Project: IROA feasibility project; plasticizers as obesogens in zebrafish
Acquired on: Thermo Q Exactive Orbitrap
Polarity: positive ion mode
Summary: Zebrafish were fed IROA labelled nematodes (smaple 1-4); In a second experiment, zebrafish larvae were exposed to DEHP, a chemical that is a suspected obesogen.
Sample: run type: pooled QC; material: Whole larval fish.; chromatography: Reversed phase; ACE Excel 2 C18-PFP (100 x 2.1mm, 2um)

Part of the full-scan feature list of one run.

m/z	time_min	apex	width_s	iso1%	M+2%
149.988	0.08	1.4e5	1	-	-
118.086	0.08	1.0e6	34	-	-
90.055	0.08	4.8e5	34	-	-
119.013	0.08	3.4e5	2	-	-
126.972	0.08	1.4e5	2	-	-
148.977	0.09	7.0e5	17	-	-
143.040	0.11	1.9e5	8	6	-
176.972	0.15	4.0e5	24	-	-
74.060	0.17	3.2e5	23	-	-
94.005	0.19	2.5e5	16	-	-
186.956	0.19	1.9e5	28	-	-
119.081	0.26	1.7e5	26	-	-
159.969	0.30	1.2e6	27	-	-
116.053	0.39	2.3e5	30	-	-
122.019	0.45	2.1e5	26	-	-
90.976	0.48	1.4e5	2	-	-
83.022	0.49	2.7e5	24	-	-
158.002	0.55	1.8e5	31	-	-
120.024	0.55	1.9e5	27	-	-
130.008	0.55	1.4e5	25	-	-
139.982	0.56	6.2e5	29	-	-
98.984	0.56	2.3e5	31	-	-
172.008	0.59	2.4e5	3	10	-
211.002	0.59	2.0e5	3	-	-
154.036	0.59	2.5e5	3	-	-
195.025	0.59	2.5e5	3	22	19
170.040	0.59	1.6e5	3	-	-
123.013	0.59	1.4e5	3	-	-
118.984	0.59	1.3e5	3	-	-
123.040	0.60	4.7e5	3	13	-
185.023	0.60	3.2e5	3	-	-
71.029	0.60	3.1e5	3	-	-
102.535	0.60	3.0e5	3	-	-
142.035	0.60	2.8e5	3	-	-
74.530	0.60	2.7e5	1	-	-
157.015	0.60	2.7e5	3	13	-
70.514	0.60	2.5e5	2	-	-
88.521	0.60	2.1e5	3	-	-
89.545	0.60	2.1e5	2	-	-
187.986	0.60	2.1e5	3	-	-
